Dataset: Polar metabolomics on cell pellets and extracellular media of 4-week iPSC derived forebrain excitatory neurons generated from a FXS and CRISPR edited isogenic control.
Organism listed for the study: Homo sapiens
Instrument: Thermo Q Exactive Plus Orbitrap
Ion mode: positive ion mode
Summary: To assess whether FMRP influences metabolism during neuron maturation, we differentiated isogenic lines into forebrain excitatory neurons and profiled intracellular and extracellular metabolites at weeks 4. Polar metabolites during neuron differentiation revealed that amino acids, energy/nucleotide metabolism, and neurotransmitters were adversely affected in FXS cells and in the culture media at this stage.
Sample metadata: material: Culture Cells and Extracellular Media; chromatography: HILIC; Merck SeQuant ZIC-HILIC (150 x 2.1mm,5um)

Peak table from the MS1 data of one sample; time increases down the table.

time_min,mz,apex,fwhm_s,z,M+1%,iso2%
16.06,136.112,3.5e4,13,-,-,-
16.06,183.975,3.5e4,16,-,-,-
16.08,296.926,1.3e5,58,-,-,-
16.08,200.201,4.5e4,17,-,-,-
16.08,126.078,4.1e4,29,-,-,-
16.08,383.217,3.5e4,13,-,-,-
16.10,111.044,5.8e4,41,-,-,-
16.10,134.073,3.4e4,15,-,-,-
16.10,311.269,2.9e4,16,-,-,-
16.13,197.092,4.5e4,16,-,-,-
16.13,400.857,4.2e4,22,-,-,-
16.13,429.279,4.1e4,15,-,-,-
16.15,164.930,2.2e5,191,-,-,-
16.15,244.903,5.3e4,44,-,-,-
16.15,235.181,4.1e4,10,-,-,-
16.15,83.050,3.3e4,13,-,-,-
16.18,75.064,4.2e4,16,-,-,-
16.18,164.921,4.0e4,25,-,-,-
16.20,168.069,5.9e4,12,-,-,-
16.23,186.944,5.0e5,109,-,-,-
16.23,121.973,4.6e4,13,-,-,-
16.25,117.091,5.0e4,74,-,-,-
16.27,398.265,4.9e4,13,-,-,-
16.27,139.075,3.5e4,13,-,-,-
16.30,187.945,7.6e4,90,-,-,-
16.30,160.901,5.3e4,10,-,-,-
16.30,170.092,5.0e4,46,-,-,-
16.30,180.138,4.4e4,77,-,-,-
16.30,203.184,4.0e4,13,-,-,-
16.30,179.118,3.6e4,15,-,-,-
16.32,87.045,4.2e4,7,-,-,-
16.35,362.898,4.8e4,30,-,-,-
16.35,114.105,4.5e4,6,-,-,-
16.35,142.061,4.2e4,9,-,-,-
16.35,126.103,4.1e4,10,-,-,-
16.35,98.080,3.6e4,9,-,-,-
16.37,290.884,1.4e5,25,-,-,-
16.37,227.937,3.9e4,12,-,-,-
